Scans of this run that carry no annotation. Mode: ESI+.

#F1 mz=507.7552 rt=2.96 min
  102.0525=19
  116.0683=34
  136.0597=22
  143.1171=19
  144.0823=18
  155.0748=22
  171.0718=18
  182.8498=18
  187.0671=18
  286.1390=100
  309.2039=23
  365.1878=39
  365.6873=34
  383.1966=61
  384.1898=22
  391.1272=19
  438.2282=24
  440.2126=26

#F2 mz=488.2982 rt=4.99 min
  126.0864=8
  133.0619=8
  140.0629=9
  184.0720=10
  199.1479=8
  213.1625=10
  233.1086=8
  238.0757=9
  239.1781=8
  315.0826=9
  315.1814=9
  318.0960=9
  388.1801=8
  413.2613=15
  453.2657=8
  468.3149=9
  470.2928=13
  488.2975=100

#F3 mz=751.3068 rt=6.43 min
  62.0021=6
  146.0468=6
  178.1227=7
  184.0722=11
  284.2603=6
  311.1217=7
  337.1050=44
  337.1466=6
  339.2459=6
  366.1200=6
  437.1942=100
  437.2629=10
  438.1985=30
  453.2145=8
  456.2155=7
  460.9277=6
  486.2270=7
  747.4683=7

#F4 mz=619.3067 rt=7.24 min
  165.0944=10
  255.9999=8
  264.2648=14
  297.2412=10
  316.2477=11
  317.2014=11
  319.2195=10
  321.1056=13
  321.2009=24
  321.2395=12
  322.2392=12
  341.0506=8
  343.2199=9
  365.1327=28
  366.1426=18
  415.8069=9
  425.2712=9
  619.3099=100

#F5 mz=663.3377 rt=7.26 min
  81.0682=7
  139.0484=6
  142.9311=7
  169.1987=6
  184.0715=8
  217.0809=7
  267.1521=7
  293.2044=11
  319.2271=8
  321.1995=10
  363.1937=6
  364.2764=10
  365.1353=100
  366.1371=20
  367.1386=8
  503.4918=7
  661.4534=6
  663.3382=48

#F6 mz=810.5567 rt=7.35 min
  87.0416=17
  89.0550=18
  98.9852=17
  133.0847=18
  163.1084=16
  177.1099=16
  184.0734=100
  291.2293=20
  292.2354=24
  313.2717=23
  464.3142=20
  482.3265=17
  504.3004=18
  521.5170=28
  526.2955=26
  527.3208=22
  551.5027=26
  552.5456=18

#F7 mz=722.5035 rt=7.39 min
  89.0581=14
  133.0843=24
  134.1141=15
  138.0570=33
  147.0825=16
  177.1146=30
  184.0732=100
  185.0756=15
  204.0810=19
  247.2057=27
  291.2328=42
  307.2247=18
  351.2690=16
  410.1396=14
  577.5183=19
  578.5168=21
  720.5516=15
  722.5068=22

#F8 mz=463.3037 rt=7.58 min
  110.0679=7
  111.0398=13
  123.1109=10
  124.9966=9
  137.0468=9
  181.0959=7
  184.0693=15
  185.1253=7
  215.0882=8
  237.0952=8
  257.2261=7
  294.3148=33
  312.3434=7
  328.2335=7
  411.1994=7
  421.3056=8
  448.3165=8
  463.3027=100

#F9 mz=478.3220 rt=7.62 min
  84.0739=6
  98.0362=5
  165.1124=5
  172.0836=5
  180.0542=5
  185.0090=5
  241.1743=4
  272.1529=5
  291.0641=4
  307.2144=5
  308.3339=5
  335.1663=5
  408.3746=4
  419.2497=5
  434.2572=9
  449.2840=8
  476.2440=5
  478.3226=100

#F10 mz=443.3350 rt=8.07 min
  95.0595=6
  115.0853=7
  133.1055=5
  151.0987=6
  153.0377=6
  184.0667=6
  204.1129=7
  242.1787=5
  261.1368=6
  296.0946=6
  296.3046=6
  315.8735=6
  317.1360=7
  321.1132=5
  327.1541=5
  345.3896=5
  356.4370=6
  443.3346=100

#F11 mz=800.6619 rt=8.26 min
  111.1175=5
  184.0729=100
  185.0769=7
  252.2702=4
  264.2691=16
  265.2667=6
  356.3505=4
  590.5894=9
  602.5899=15
  603.5934=11
  620.6001=13
  621.6042=11
  682.4681=6
  783.6606=6

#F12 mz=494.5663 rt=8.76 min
  81.0664=10
  89.0560=9
  99.0406=9
  132.1211=13
  133.0826=8
  134.0889=8
  140.0629=10
  152.0335=8
  152.0825=8
  184.0736=9
  190.1326=9
  224.0657=8
  236.1045=9
  268.2286=9
  299.1741=8
  398.3977=9
  492.8465=10
  494.5687=100

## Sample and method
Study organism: Pseudomonas aeruginosa group
Acquired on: maXis
Sample: material: sputum culture in artificial CF medium; health: cystic fibrosis; setting: pH 7.5
Data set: WinCF pH Experiments
Keywords: cystic fibrosis
Accession: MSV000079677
